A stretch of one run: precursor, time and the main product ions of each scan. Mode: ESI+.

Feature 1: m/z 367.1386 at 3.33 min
mz,intensity
100.0346,28
164.0504,36
174.0223,27
174.0618,39
178.1021,32
188.0714,28
195.1018,30
210.0833,36
231.0898,35
261.8011,28
323.1433,100
324.1495,53
331.8621,33
339.1642,25

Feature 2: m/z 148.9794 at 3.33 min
mz,intensity
84.9610,100
112.9578,76
130.9703,80
132.9654,73

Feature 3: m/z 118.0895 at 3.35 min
mz,intensity
117.0889,18
118.0880,100
118.1265,17

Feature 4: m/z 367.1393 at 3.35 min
mz,intensity
87.0458,20
117.0889,16
167.1066,16
171.8719,17
174.0586,100
177.1056,11
202.1089,19
249.9916,12
271.9370,11
277.1279,11
323.1403,50
324.1644,12
349.1033,15
354.3770,19

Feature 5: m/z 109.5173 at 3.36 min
mz,intensity
87.0071,56
88.0073,65
97.0113,46
98.0129,100
99.0156,61
106.0165,38
107.0174,50

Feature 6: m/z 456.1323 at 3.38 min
mz,intensity
114.0387,15
148.0707,14
160.0453,100
161.0453,12
191.0913,14
203.0802,12
220.0451,18
242.8642,16
396.3792,14
408.9918,12
416.8465,13
424.8533,15
426.9868,13
454.1103,31

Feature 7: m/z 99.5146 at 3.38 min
mz,intensity
88.0225,75
91.5061,52
97.0148,97
99.5150,100

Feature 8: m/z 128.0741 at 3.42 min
mz,intensity
109.1022,26
128.0724,100

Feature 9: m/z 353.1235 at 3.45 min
mz,intensity
114.0430,29
129.0527,21
160.0543,22
162.9900,25
165.0742,25
174.0579,84
198.0333,23
202.0820,26
223.1357,21
261.0268,48
263.1165,22
281.1153,28
309.1254,100
351.2173,29

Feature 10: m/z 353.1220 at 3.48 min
mz,intensity
120.0700,17
128.0541,21
145.0977,19
160.0426,100
177.0983,14
218.0636,17
231.0845,22
242.0828,15
246.9189,16
255.0941,18
260.9673,15
309.1240,63
310.8703,14
331.8677,15

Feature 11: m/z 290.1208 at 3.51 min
mz,intensity
84.0787,5
124.1191,5
142.0499,6
153.0882,4
185.9744,7
197.0582,45
226.0838,10
230.0609,6
255.0861,12
256.0806,4
266.0487,4
272.0742,5
272.1149,5
290.1182,100

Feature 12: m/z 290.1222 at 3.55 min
mz,intensity
162.0509,21
195.9662,34
197.0583,100
198.0743,30
213.9736,19
217.0415,23
223.1596,23
230.9467,45
252.8708,27
267.0664,6
272.1145,13
275.1896,36
288.2211,43

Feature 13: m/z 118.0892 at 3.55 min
mz,intensity
118.0669,18
118.0854,100
118.1257,14

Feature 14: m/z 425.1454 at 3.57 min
mz,intensity
148.0656,11
156.0525,11
160.0425,100
176.0713,27
217.0629,29
218.0658,12
220.0428,25
261.0038,11
301.1270,11
305.0278,12
330.1951,12
335.1165,20
403.7720,12
425.1432,69

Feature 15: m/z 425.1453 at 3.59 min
mz,intensity
116.0686,9
160.0443,100
161.0459,16
162.0400,5
176.0692,8
177.0773,5
203.0855,10
217.0657,21
220.0447,22
221.0504,5
266.0988,5
290.0678,5
335.1076,15
336.1089,8

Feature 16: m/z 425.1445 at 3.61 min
mz,intensity
114.0381,15
148.0619,12
160.0440,100
162.0420,8
172.0406,6
176.0724,8
200.0378,6
203.0847,12
217.0635,36
220.0437,23
266.1014,12
290.0687,7
335.1078,16
336.1065,7

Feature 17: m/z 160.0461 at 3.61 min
mz,intensity
89.0401,23
97.9732,23
114.0388,100
115.9646,25
117.9363,21
148.9589,26

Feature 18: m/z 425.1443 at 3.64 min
mz,intensity
114.0416,6
116.0680,8
117.0711,10
160.0430,100
161.0438,7
176.0695,7
200.0355,7
203.0852,11
213.8992,6
217.0652,27
218.0632,6
220.0479,32
266.0992,13
335.1100,26

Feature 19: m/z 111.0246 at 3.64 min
mz,intensity
88.0260,43
92.0667,5
98.5119,41
100.5104,100
108.5179,76

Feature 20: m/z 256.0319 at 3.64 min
mz,intensity
131.9757,79
174.0142,100
181.0643,66
184.0182,61
187.8714,64
203.0992,58
216.0932,61
219.0996,69
219.2074,85
224.0281,72
234.0149,57
238.1873,65
243.0184,72
245.0972,73

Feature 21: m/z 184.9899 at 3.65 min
mz,intensity
99.9682,23
114.9603,47
115.9722,20
116.9725,20
117.0497,3
127.1001,34
133.9724,18
140.1496,22
140.9968,15
143.9596,58
145.1040,13
161.9749,32
163.1139,100
171.9775,42

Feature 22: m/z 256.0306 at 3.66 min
mz,intensity
113.9619,60
146.9642,33
156.9921,35
181.0677,32
182.0685,31
195.9257,34
205.8818,40
215.0256,40
223.0069,39
224.0249,45
231.0771,34
244.0108,35
245.0144,56
245.0957,100

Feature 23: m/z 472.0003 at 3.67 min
mz,intensity
218.0720,36
242.0759,100
243.0725,70
261.0348,31
272.0815,36
302.0287,30
311.0220,29
316.0309,46
322.0295,58
330.0027,28
355.0616,32
356.0706,29
392.0398,62
394.0478,28

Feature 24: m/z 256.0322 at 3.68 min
mz,intensity
91.0570,68
119.0823,87
146.9594,55
148.9616,76
160.0442,100
175.0246,60
182.0210,63
182.0759,61
193.1260,76
194.0146,64
214.0631,66
231.9353,86
232.0164,58
251.9103,62

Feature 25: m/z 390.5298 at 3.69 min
mz,intensity
138.9632,23
176.0705,66
177.0760,24
215.0378,20
227.0878,22
231.0730,25
261.0280,23
271.0306,20
273.0867,30
274.1002,36
317.0417,21
342.0113,27
350.9562,28
355.0668,100

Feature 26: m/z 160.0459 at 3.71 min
mz,intensity
99.0451,2
114.0375,49
114.0930,2
116.0503,2
128.9608,2
133.9769,2
141.9559,2
142.0280,2
142.0825,2
160.0438,100

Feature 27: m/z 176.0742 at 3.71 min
mz,intensity
89.9553,2
98.0215,5
120.0619,3
135.9471,3
146.9585,7
158.9650,15
176.0722,100

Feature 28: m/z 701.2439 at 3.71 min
mz,intensity
160.0441,28
176.0720,8
177.0730,2
208.0982,7
217.0627,8
220.0435,5
232.0637,3
234.0553,2
335.1075,16
367.1328,100
368.1344,16
369.1329,5
377.0058,2
551.0632,2

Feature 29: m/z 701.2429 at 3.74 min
mz,intensity
160.0423,38
162.0410,10
176.0718,97
177.0806,13
289.0116,14
331.0091,10
335.1051,25
354.1031,11
355.0590,16
365.1884,17
367.1342,100
374.9970,23
376.9978,35
393.0158,15

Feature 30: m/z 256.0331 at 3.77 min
mz,intensity
134.9631,60
141.0713,58
174.0167,100
175.0124,63
179.0124,53
180.0164,56
181.0673,58
203.0218,59
223.0076,57
233.0357,51
244.0204,60
244.0876,78
245.0183,77
245.1056,58

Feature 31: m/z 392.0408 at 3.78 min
mz,intensity
181.0639,19
231.0814,16
243.0830,16
244.0832,43
245.0901,32
255.0847,16
261.0229,49
273.0945,100
274.0968,20
275.0920,23
312.8102,17
355.0705,56
363.0245,17
383.0431,27

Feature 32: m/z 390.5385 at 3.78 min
mz,intensity
77.0078,17
227.0819,19
244.0989,17
245.0980,40
246.1035,16
255.0751,31
261.0213,23
273.0920,100
274.0922,38
301.0184,19
320.0468,21
355.0676,46
362.0335,16
379.0018,26

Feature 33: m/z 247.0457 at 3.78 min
mz,intensity
117.9851,29
127.9343,35
151.9827,31
158.9891,29
186.0156,31
189.1612,33
203.0878,31
206.0081,37
212.0449,32
231.0914,29
232.0079,35
233.0311,100
234.0367,43
243.0172,45

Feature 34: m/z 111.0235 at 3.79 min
mz,intensity
79.0177,46
87.0076,46
88.0028,46
91.0309,35
97.0333,33
98.0121,30
98.8543,10
99.8825,8
100.0151,100
106.0163,24
109.0202,12

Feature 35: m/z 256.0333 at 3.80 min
mz,intensity
174.0193,100
175.0335,32
176.0964,34
181.0659,60
183.0150,58
184.0171,30
193.0470,32
224.0232,41
226.0727,59
243.0174,30
244.0876,41
245.0244,66
245.0966,46
246.0124,32

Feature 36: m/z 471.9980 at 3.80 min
mz,intensity
198.9827,16
216.0947,25
242.0721,29
244.0877,39
256.0847,20
257.0955,43
272.0757,17
316.0305,24
355.0607,31
374.0212,22
392.0356,25
424.8793,17
429.0175,16
471.9921,100

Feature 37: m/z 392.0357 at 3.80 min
mz,intensity
192.9924,12
215.0793,17
226.0808,18
228.0970,14
243.0800,26
244.0805,13
261.0218,45
272.0788,21
273.0911,100
274.1050,33
349.0103,12
355.0724,21
383.0177,13
383.0464,29

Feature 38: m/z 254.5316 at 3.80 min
mz,intensity
116.9696,49
175.0086,35
191.0975,30
220.0800,36
226.0807,28
232.0879,53
235.1291,29
238.1774,34
242.0096,49
242.0509,51
243.0191,84
243.0709,31
244.0873,100
245.0156,55

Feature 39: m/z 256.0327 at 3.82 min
mz,intensity
113.9641,78
114.1329,41
115.9648,61
125.9495,50
146.9619,55
148.9668,42
171.9907,40
179.1120,41
182.0193,52
183.0254,46
204.9934,47
229.1031,43
245.0188,100
246.0067,44

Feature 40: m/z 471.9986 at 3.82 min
mz,intensity
91.0559,49
232.0893,58
243.0827,57
257.0902,54
261.0184,80
272.0815,77
286.0596,49
317.0135,79
318.0476,54
355.0706,100
392.0353,90
393.0348,74
439.9647,55
443.9924,86

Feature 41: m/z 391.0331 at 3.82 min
mz,intensity
169.0627,35
231.0886,25
261.0177,98
273.0933,100
274.0813,22
282.9757,25
316.0251,25
327.0031,24
339.0257,30
355.0574,50
357.0617,20
367.0131,21
382.0175,28
383.0311,32

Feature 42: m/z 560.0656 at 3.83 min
mz,intensity
181.0690,34
199.1055,30
232.0977,33
235.0547,30
261.0155,47
261.0362,52
273.0911,52
274.0931,40
330.0122,28
355.0571,100
356.0728,47
357.0701,47
383.0327,65
442.0022,30

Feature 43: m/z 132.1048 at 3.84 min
mz,intensity
86.0971,52
113.9665,26
116.9800,26
126.9640,25
132.1028,100

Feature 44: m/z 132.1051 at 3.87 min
mz,intensity
86.1014,10
100.0166,12
102.0515,1
114.9556,10
120.0114,14
132.1019,100

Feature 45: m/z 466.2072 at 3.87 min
mz,intensity
86.0983,40
114.0400,15
132.1014,41
160.0431,100
162.0407,18
176.0681,19
177.0778,15
242.0614,16
307.1162,19
307.1718,21
308.1677,24
367.6780,15
427.0340,22
466.2062,28

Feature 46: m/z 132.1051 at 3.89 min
mz,intensity
101.0713,8
109.0204,17
111.0210,27
112.0203,34
132.1049,100

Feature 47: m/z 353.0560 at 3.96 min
mz,intensity
82.0741,36
107.0881,45
136.0748,35
160.0405,46
181.0681,28
197.1529,27
217.0996,28
252.8721,32
261.0203,79
271.0763,100
309.1283,57
317.1794,30
321.3377,36
336.7901,29

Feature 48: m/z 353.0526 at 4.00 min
mz,intensity
160.0455,7
173.1335,6
176.0661,6
257.1018,7
263.1184,9
271.0734,29
272.0720,8
289.0897,7
309.1014,6
309.1345,8
312.1589,6
331.8661,9
335.0957,10
353.0516,100

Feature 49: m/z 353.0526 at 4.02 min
mz,intensity
134.0621,45
153.0048,43
172.0500,55
177.1027,48
209.1115,45
227.0898,47
227.1936,42
243.0741,56
263.1163,45
271.0746,100
272.0779,79
273.9017,42
287.1403,57
309.1235,53

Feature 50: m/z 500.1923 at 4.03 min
mz,intensity
120.0803,29
133.9752,21
160.0453,61
166.0879,100
176.0771,21
203.0845,16
214.9172,18
217.0565,14
332.2073,20
335.1113,31
341.1512,42
342.1608,13
367.1502,16
500.1873,42

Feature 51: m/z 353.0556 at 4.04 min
mz,intensity
111.0445,40
146.0908,35
155.0592,62
195.1368,42
199.9623,49
215.0798,48
243.0727,45
244.0946,65
263.1342,38
269.1814,39
271.0788,100
304.8469,60
331.8734,60
351.2220,38

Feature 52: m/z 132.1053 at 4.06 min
mz,intensity
86.0981,77
87.1008,5
90.9478,12
98.0097,17
101.8798,5
111.0226,52
113.9585,12
115.9654,9
120.0304,13
132.1024,100

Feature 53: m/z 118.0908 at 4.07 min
mz,intensity
118.0477,18
118.0877,100
118.1223,4

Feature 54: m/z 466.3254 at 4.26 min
mz,intensity
145.1058,20
158.0842,21
184.1250,19
210.1441,19
213.1689,24
227.1472,44
320.2382,16
337.2567,61
412.2785,96
413.2936,73
430.2946,100
431.2992,31
448.3040,16
466.3227,27

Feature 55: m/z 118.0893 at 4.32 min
mz,intensity
100.0699,14
118.0873,100

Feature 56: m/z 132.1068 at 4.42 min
mz,intensity
86.0996,100
108.8981,12
112.0236,72
116.9712,36

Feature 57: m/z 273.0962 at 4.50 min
mz,intensity
148.9618,30
202.0824,46
205.0641,49
206.0666,30
226.0740,48
231.0818,39
232.0880,27
242.0812,31
243.0788,29
245.0915,32
255.0824,80
256.0851,27
259.0717,29
271.0767,100

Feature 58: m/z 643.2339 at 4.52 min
mz,intensity
121.0645,12
129.1029,15
174.0604,21
223.0804,14
240.9640,11
309.1227,100
310.1292,22
311.1129,9
335.1072,16
384.2898,13
462.7646,9
491.7471,16
602.6525,10
606.2812,13

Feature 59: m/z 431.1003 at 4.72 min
mz,intensity
131.0444,6
181.0642,39
190.1042,11
224.0563,9
229.1000,9
255.0818,17
256.0865,6
257.0955,36
273.0889,57
273.1479,7
274.1042,31
275.0962,6
295.7816,8
431.0968,100

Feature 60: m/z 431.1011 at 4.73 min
mz,intensity
133.0657,6
180.0582,5
181.0636,5
214.0268,5
226.0733,7
246.1016,7
257.0996,27
263.0473,6
273.0915,41
274.0961,38
302.0246,5
354.8210,7
390.9270,5
431.0985,100

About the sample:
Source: Homo sapiens
Acquired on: maXis
Preparation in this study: Extraction followed a lab SOP for saliva extraction; LC-MS/MS on a maXis instrument.
Study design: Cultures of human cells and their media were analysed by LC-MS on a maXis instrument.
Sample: method: maXis; material: cell culture
Dataset: Human cell cultures
Keywords: cell cultures, media
